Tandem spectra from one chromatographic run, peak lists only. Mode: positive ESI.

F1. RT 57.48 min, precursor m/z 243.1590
54.9590 (100), 57.0260 (34), 81.0400 (34), 95.0980 (21), 113.0250 (54), 116.9130 (29), 123.1360 (20), 135.0010 (19), 148.9651 (39), 156.9541 (25), 161.1301 (25), 172.9960 (18), 183.0501 (20), 225.1061 (23)

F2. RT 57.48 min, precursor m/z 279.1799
56.9560 (13), 57.9221 (12), 58.9631 (9), 87.0630 (7), 101.0640 (9), 148.9120 (99), 149.9100 (100), 207.1380 (6), 238.0070 (5)

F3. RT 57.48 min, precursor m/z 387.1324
72.9670 (26), 148.9881 (21), 161.9440 (44), 167.0570 (18), 173.9650 (18), 218.0110 (18), 219.9530 (17), 223.0470 (31), 225.0750 (59), 226.0020 (26), 227.1270 (100), 240.9731 (38), 245.9450 (58), 301.0050 (31)

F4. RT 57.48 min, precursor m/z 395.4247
54.9781 (38), 69.0520 (54), 81.0170 (36), 83.0710 (46), 85.0830 (69), 86.9921 (47), 95.0701 (51), 99.0560 (78), 112.9760 (38), 121.0290 (100), 137.1080 (52), 196.8470 (39), 237.0990 (35), 285.0020 (56)

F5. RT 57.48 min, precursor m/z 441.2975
89.0351 (7), 99.0130 (100), 100.0100 (55), 138.0720 (10), 158.0041 (9), 259.7950 (10), 273.0491 (11), 335.0700 (11), 338.0681 (8), 351.8780 (10), 353.0550 (50), 386.1001 (8), 400.0150 (8), 415.9140 (8)

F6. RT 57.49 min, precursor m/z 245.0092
55.0010 (65), 57.9541 (9), 72.9901 (27), 83.0220 (91), 84.9230 (19), 111.9920 (33), 130.0060 (23), 131.9830 (13), 158.0690 (9), 159.9700 (100), 162.0900 (10), 214.0520 (9), 215.9820 (51), 233.9990 (7)

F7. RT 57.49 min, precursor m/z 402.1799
99.0311 (84), 100.0290 (25), 149.0121 (32), 167.0330 (29), 171.1571 (22), 221.0280 (33), 222.0870 (49), 225.1630 (92), 226.0771 (100), 239.1690 (41), 240.0800 (72), 296.0950 (96), 300.0390 (45), 313.9460 (27)

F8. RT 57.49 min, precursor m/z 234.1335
54.9020 (15), 56.9000 (8), 70.9470 (7), 83.0010 (16), 89.0440 (8), 98.9841 (6), 100.9980 (12), 111.0860 (64), 129.0430 (11), 155.0160 (74), 173.0630 (100), 199.0750 (8), 206.0421 (10), 217.0551 (95)

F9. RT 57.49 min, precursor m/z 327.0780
56.9530 (4), 73.0040 (11), 91.0561 (11), 98.9870 (23), 221.0110 (72), 224.9561 (36), 226.9770 (4), 233.7930 (5), 234.1550 (8), 239.0070 (100), 252.0730 (5)

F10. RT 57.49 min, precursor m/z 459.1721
73.0131 (21), 148.9471 (71), 149.9490 (26), 166.9801 (56), 167.9380 (24), 221.0650 (47), 222.0840 (43), 225.1670 (100), 226.0200 (65), 239.1920 (67), 240.1451 (62), 299.0840 (42), 299.7480 (26), 300.1820 (33)

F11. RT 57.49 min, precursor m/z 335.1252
83.9970 (38), 85.0860 (44), 88.9981 (73), 149.0840 (84), 150.8540 (49), 183.0871 (37), 213.1770 (97), 230.0730 (55), 231.2650 (67), 258.9440 (46), 290.2341 (56), 300.2050 (100), 308.3651 (43), 317.9871 (76)

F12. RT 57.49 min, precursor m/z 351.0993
57.0740 (8), 58.9600 (7), 69.0820 (8), 81.0941 (14), 101.0140 (100), 149.8870 (7), 197.9310 (8), 200.1060 (15), 227.9600 (69), 291.0120 (6), 308.8480 (9), 316.0201 (11), 319.0341 (10), 333.2771 (10)

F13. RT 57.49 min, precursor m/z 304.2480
54.9460 (5), 69.0370 (34), 70.9431 (6), 81.1090 (5), 83.0791 (8), 99.0360 (12), 111.0601 (100), 113.0920 (25), 143.1010 (5), 159.8651 (8), 214.9940 (7), 219.1211 (6), 257.8701 (5), 286.1100 (6)

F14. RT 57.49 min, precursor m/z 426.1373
57.0791 (10), 71.0721 (13), 81.0851 (3), 121.1310 (10), 139.0880 (27), 185.0760 (25), 203.0611 (100)

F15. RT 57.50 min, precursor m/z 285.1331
57.0350 (21), 71.0520 (17), 85.0091 (17), 88.0161 (19), 99.0520 (36), 111.9491 (17), 141.9870 (28), 142.9840 (25), 144.0510 (32), 159.8810 (100), 169.9670 (21), 215.8231 (24), 216.1620 (38), 268.9110 (31)

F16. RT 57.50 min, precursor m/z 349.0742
56.9070 (26), 71.0471 (10), 91.0751 (10), 99.1111 (12), 109.1310 (10), 119.1141 (7), 147.0161 (100), 148.9090 (22), 191.0661 (9), 212.8060 (9), 228.9561 (29), 289.1360 (12), 330.8790 (6), 332.0760 (7)

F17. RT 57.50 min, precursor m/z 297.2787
54.9641 (18), 57.0460 (17), 73.0380 (23), 74.9910 (8), 81.0470 (11), 82.9850 (8), 90.9761 (21), 93.0461 (10), 224.9751 (34), 226.0080 (15), 226.9950 (100), 229.0481 (16), 280.9020 (8), 283.0731 (17)

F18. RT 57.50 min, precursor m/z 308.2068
58.9570 (59), 71.0010 (10), 72.9770 (10), 91.0050 (19), 92.9920 (10), 101.1230 (100), 115.0780 (11), 117.0910 (15), 121.0770 (16), 122.9030 (17), 149.0491 (10), 156.9861 (12), 173.1850 (11), 289.9970 (10)

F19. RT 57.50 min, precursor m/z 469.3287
85.9980 (52), 141.9340 (48), 146.9310 (55), 183.1301 (47), 198.0891 (100), 209.9480 (50), 226.0340 (58), 322.2271 (51), 332.1770 (47), 336.1950 (51), 354.0870 (56), 366.0440 (47), 436.4130 (45), 459.2620 (90)

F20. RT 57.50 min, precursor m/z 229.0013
68.9561 (61), 70.9130 (19), 82.9570 (19), 88.9971 (68), 95.0751 (26), 100.0640 (73), 100.9950 (100), 109.0820 (26), 114.0360 (36), 147.9811 (26), 155.8980 (19), 169.9521 (18), 184.0361 (54), 202.1630 (29)

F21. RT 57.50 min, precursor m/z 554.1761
220.9391 (48), 221.8700 (42), 222.8940 (58), 223.2551 (58), 224.2130 (70), 225.0200 (64), 227.0280 (42), 238.9980 (71), 240.0961 (92), 241.0791 (100), 297.0780 (38), 355.1010 (93), 371.1660 (58), 373.1230 (41)

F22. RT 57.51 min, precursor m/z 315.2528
54.9160 (54), 57.0131 (43), 71.0110 (34), 80.9970 (58), 91.0580 (77), 91.9741 (48), 93.0491 (28), 121.0981 (49), 139.1140 (100), 149.0191 (58), 150.0090 (35), 185.0451 (26), 203.1461 (100), 226.1130 (70)

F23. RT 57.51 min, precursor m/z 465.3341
72.9440 (28), 91.0890 (18), 149.0441 (12), 166.9550 (14), 226.8000 (12), 227.1190 (14), 344.1600 (23), 345.8800 (13), 360.0660 (20), 360.9170 (32), 361.2250 (21), 362.0630 (100), 432.0310 (61), 447.9850 (11)

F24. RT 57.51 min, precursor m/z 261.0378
54.8970 (24), 80.9570 (15), 86.0030 (13), 112.9501 (18), 113.9770 (12), 149.0480 (46), 159.9030 (100), 171.9060 (13), 173.1151 (15), 187.9971 (20), 215.9250 (51), 218.9030 (30), 233.9481 (13), 243.7700 (14)

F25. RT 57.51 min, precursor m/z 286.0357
54.8990 (19), 56.9610 (14), 69.0920 (44), 98.9780 (99), 111.1520 (47), 117.0060 (18), 124.9600 (15), 145.1190 (15), 161.9220 (100), 215.8430 (15), 218.0580 (48), 220.1040 (15), 268.9191 (14), 269.2480 (19)

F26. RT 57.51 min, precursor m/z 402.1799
56.9380 (30), 70.9791 (70), 149.0120 (62), 168.9910 (28), 222.1680 (32), 223.1420 (67), 224.0901 (33), 225.0860 (50), 226.0951 (44), 226.9290 (100), 227.9070 (61), 242.1770 (28), 298.0300 (53), 299.8820 (56)

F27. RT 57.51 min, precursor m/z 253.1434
57.0220 (58), 69.0580 (25), 85.0610 (19), 95.1240 (33), 97.0380 (24), 98.9650 (100), 108.9630 (27), 123.0090 (24), 141.0070 (72), 150.8830 (20), 179.0680 (25), 197.1350 (60), 228.8340 (24), 235.2290 (20)

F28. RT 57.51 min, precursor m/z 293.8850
57.0400 (50), 101.0570 (58), 102.1000 (68), 103.0120 (31), 118.9160 (33), 122.9950 (25), 157.0961 (100), 162.9961 (29), 164.0100 (72), 180.9291 (35), 203.0970 (36), 220.8710 (36), 259.0150 (23), 271.1201 (24)

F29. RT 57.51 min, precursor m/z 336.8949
58.9250 (30), 84.9090 (34), 86.9511 (100), 100.1090 (18), 105.0810 (32), 123.0881 (20), 150.9571 (24), 166.1761 (18), 223.2241 (30), 232.9551 (23), 234.9970 (28), 245.0360 (31), 292.8910 (34), 308.9620 (60)

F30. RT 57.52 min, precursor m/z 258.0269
57.0840 (100), 58.0740 (92), 100.0440 (57), 123.1280 (94), 142.0061 (69), 157.8350 (57), 159.9370 (64), 177.0020 (72), 180.9601 (56), 195.1290 (64), 202.2021 (72), 216.0000 (97), 235.0271 (64), 241.0420 (71)

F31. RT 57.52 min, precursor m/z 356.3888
56.9990 (30), 71.0010 (17), 73.0400 (65), 74.0320 (12), 84.9991 (17), 90.9340 (68), 92.0180 (32), 97.0780 (12), 176.9401 (16), 226.9360 (14), 249.2081 (29), 284.9880 (39), 286.0210 (100), 338.3180 (13)

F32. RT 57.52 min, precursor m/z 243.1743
54.9850 (100), 56.9910 (30), 66.8990 (22), 70.9391 (38), 102.0731 (42), 104.9820 (31), 112.9401 (36), 117.0000 (87), 119.1580 (27), 123.0081 (39), 159.1581 (31), 178.0281 (27), 198.1861 (27), 200.9981 (22)

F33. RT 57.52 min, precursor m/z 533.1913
72.9590 (13), 91.0090 (13), 148.9721 (16), 149.9700 (12), 167.0301 (27), 221.0560 (53), 222.2150 (43), 225.0200 (50), 225.8881 (23), 239.0290 (100), 240.0160 (49), 299.1251 (31), 300.0690 (27), 370.0031 (13)

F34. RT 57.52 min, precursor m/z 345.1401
54.9830 (22), 56.9400 (23), 105.0331 (28), 135.0791 (26), 162.8301 (22), 164.9550 (21), 203.9111 (22), 215.0860 (85), 216.0740 (20), 222.0820 (100), 233.1850 (27), 254.9851 (62), 299.2391 (25), 328.2310 (51)

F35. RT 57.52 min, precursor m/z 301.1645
99.1120 (15), 113.0980 (24), 126.1580 (25), 182.9911 (12), 211.0520 (30), 215.0081 (18), 215.9171 (20), 222.9960 (14), 241.9150 (100), 254.9111 (31), 255.2410 (29), 257.1640 (12), 259.8250 (14), 301.1650 (87)

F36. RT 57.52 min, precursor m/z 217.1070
77.0201 (17), 95.0141 (100), 104.9850 (14), 140.9451 (32), 161.1121 (3), 203.2160 (5)

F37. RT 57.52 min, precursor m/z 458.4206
88.0670 (11), 109.0260 (17), 127.1240 (100), 181.1140 (24), 184.8560 (20), 199.1310 (14), 202.0991 (11), 203.0710 (15), 315.1230 (17), 346.0330 (16), 357.0460 (12), 370.2880 (15), 435.0951 (14), 440.3251 (26)

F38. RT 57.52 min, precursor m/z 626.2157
149.0150 (34), 166.9710 (36), 220.9910 (100), 223.0901 (55), 225.1360 (79), 226.0621 (40), 226.9671 (67), 239.1070 (97), 240.0930 (45), 241.0291 (66), 295.1471 (69), 296.9970 (64), 299.0431 (38), 371.1371 (47)

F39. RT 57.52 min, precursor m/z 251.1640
56.9450 (62), 58.9790 (83), 59.9340 (33), 101.0361 (23), 119.9860 (19), 149.0850 (22), 149.9340 (14), 191.1390 (17), 193.2240 (13), 196.0391 (58), 208.1470 (14), 229.0280 (18), 234.0400 (23), 235.1181 (100)

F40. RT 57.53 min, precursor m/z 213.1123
57.0621 (35), 68.9510 (100), 71.0151 (14), 79.0071 (17), 81.0230 (17), 95.0040 (14), 97.0681 (16), 99.0450 (53), 107.1140 (17), 121.0361 (16), 126.0470 (20), 141.1520 (33), 156.9810 (19), 185.1100 (15)

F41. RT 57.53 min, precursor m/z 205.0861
54.9370 (35), 57.0241 (37), 86.0740 (100), 88.1231 (41), 98.9580 (27), 100.0561 (32), 119.0110 (50), 120.0190 (49), 135.0450 (30), 140.1321 (45), 145.9611 (29), 149.0120 (39), 149.9490 (86), 177.8950 (62)

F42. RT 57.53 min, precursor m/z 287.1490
57.0150 (17), 62.8840 (17), 69.0220 (45), 80.9940 (25), 99.0410 (88), 111.0580 (52), 159.8851 (18), 160.9741 (25), 161.9501 (100), 162.9420 (17), 163.9060 (17), 215.9751 (16), 217.9200 (50), 269.1050 (27)

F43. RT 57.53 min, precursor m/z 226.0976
54.9841 (100), 73.0421 (22), 83.0461 (51), 84.9481 (4)

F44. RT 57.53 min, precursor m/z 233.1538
57.0010 (100), 58.9341 (69), 68.9520 (36), 84.8740 (47), 95.1171 (51), 104.9951 (38), 133.1070 (37), 144.9310 (54), 163.0661 (44), 176.9550 (44), 194.8870 (54), 215.2220 (39), 217.0301 (71), 218.9820 (78)

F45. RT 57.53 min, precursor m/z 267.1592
56.9450 (99), 69.0011 (45), 70.9640 (35), 80.9671 (30), 84.9611 (100), 97.0411 (35), 98.9880 (52), 109.0780 (43), 149.1650 (28), 164.9710 (45), 209.1901 (30), 226.0420 (42), 244.0640 (74), 249.0070 (89)

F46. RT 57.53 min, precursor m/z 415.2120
73.0100 (41), 86.0511 (4), 91.0100 (37), 102.0511 (5), 119.0650 (85), 143.0660 (4), 177.1331 (7), 233.1810 (4), 254.0660 (4), 295.0361 (4), 295.9680 (5), 311.1701 (5), 344.9580 (100), 355.3990 (5)

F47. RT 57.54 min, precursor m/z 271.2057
54.9000 (32), 56.9740 (28), 69.0100 (15), 71.0710 (20), 82.9890 (21), 88.0270 (30), 97.1210 (11), 98.9960 (13), 109.0600 (15), 130.0591 (15), 142.0590 (59), 197.0251 (13), 229.0090 (22), 271.2070 (100)

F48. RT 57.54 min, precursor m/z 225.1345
54.9650 (100), 56.9440 (5), 68.9620 (8), 79.1091 (15), 81.0591 (39), 97.0171 (3), 99.0480 (3), 105.0191 (60), 147.0551 (11), 197.0610 (8), 209.0020 (6)

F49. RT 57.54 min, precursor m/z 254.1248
56.9800 (55), 83.1150 (75), 97.0601 (55), 98.8590 (81), 120.9861 (82), 140.0471 (71), 145.0641 (65), 160.9981 (87), 172.1310 (60), 197.2221 (91), 198.0410 (53), 209.2090 (96), 209.9081 (71), 229.9861 (100)

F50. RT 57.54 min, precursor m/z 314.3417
54.9151 (33), 81.0650 (26), 91.0220 (100), 92.0400 (51), 99.0920 (7), 148.9740 (40), 150.0300 (33), 153.1490 (3), 225.1790 (64), 225.9980 (3)

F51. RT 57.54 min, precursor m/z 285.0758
54.8940 (12), 56.9390 (23), 62.9980 (18), 88.0070 (12), 99.0640 (33), 116.9640 (15), 142.0461 (26), 143.0380 (23), 144.0500 (22), 159.9670 (100), 213.9480 (11), 215.9641 (48), 244.0250 (25), 269.0190 (25)

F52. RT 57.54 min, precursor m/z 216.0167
54.9211 (65), 87.9990 (95), 94.9230 (39), 112.0301 (48), 113.9730 (48), 123.0350 (95), 132.1490 (37), 134.0151 (53), 158.1080 (42), 159.9470 (100), 163.0710 (37), 181.0161 (65), 188.0391 (81), 198.1820 (79)

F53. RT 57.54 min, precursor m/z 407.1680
81.1161 (56), 97.0910 (58), 133.9870 (56), 224.8601 (100), 228.1120 (69), 234.0390 (75), 236.0710 (58), 266.8740 (55), 269.0591 (83), 300.1831 (81), 304.2030 (58), 304.9070 (50), 323.2380 (50), 347.0370 (80)

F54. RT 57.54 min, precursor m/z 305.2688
57.0030 (26), 69.0341 (28), 81.0630 (14), 95.1210 (22), 112.1380 (41), 123.0251 (18), 135.0470 (20), 162.9740 (38), 163.9921 (100), 216.9001 (16), 218.9091 (21), 244.9590 (26), 259.0741 (26), 269.2170 (16)

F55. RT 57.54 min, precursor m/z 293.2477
57.0461 (13), 59.0501 (17), 69.0670 (6), 71.0830 (7), 101.0360 (100), 102.0951 (7), 107.0221 (4), 123.1180 (11), 149.0000 (20), 163.0730 (7), 177.0891 (4), 191.1201 (5), 237.1420 (11), 251.1220 (4)

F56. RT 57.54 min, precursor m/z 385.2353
73.1040 (18), 90.9880 (15), 99.0561 (16), 148.9841 (18), 159.9500 (12), 166.9091 (14), 171.9341 (5), 221.1461 (37), 225.0230 (100), 226.9740 (15), 239.0621 (46), 243.9140 (13), 295.1180 (16), 298.9860 (28)

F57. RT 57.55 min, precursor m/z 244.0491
55.0420 (83), 72.9820 (27), 83.0390 (100), 84.8951 (27), 103.0590 (9), 112.0440 (38), 130.0220 (17), 131.9361 (22), 157.9910 (19), 159.8730 (99), 213.9260 (10), 216.0360 (51), 226.1261 (10), 234.0890 (12)

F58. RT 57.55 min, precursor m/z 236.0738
55.9191 (16), 57.0030 (97), 57.9330 (35), 58.9420 (14), 77.0410 (16), 94.9860 (35), 104.1050 (30), 104.9440 (13), 107.0131 (10), 123.1001 (10), 141.0100 (61), 179.0751 (20), 180.1691 (70), 219.0510 (100)

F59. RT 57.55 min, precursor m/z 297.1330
54.9310 (26), 57.0151 (19), 69.0571 (11), 70.9340 (7), 73.0420 (24), 80.9620 (12), 90.9911 (23), 92.9110 (7), 225.0331 (36), 226.0421 (13), 226.9751 (100), 228.9480 (10), 281.0420 (8), 283.0430 (13)

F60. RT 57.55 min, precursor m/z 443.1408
56.9390 (7), 70.9130 (13), 121.1410 (5), 139.1451 (15), 149.1050 (3), 185.0591 (24), 203.1021 (100), 240.0311 (3)

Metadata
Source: Homo sapiens
Mass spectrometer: Orbitrap Eclipse
Material: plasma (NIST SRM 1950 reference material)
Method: MS/MS in quadrupole linear ion trap
Study: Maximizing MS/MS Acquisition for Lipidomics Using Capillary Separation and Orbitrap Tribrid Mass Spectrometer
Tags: lipidomics, nanoLC, tribrid instrument
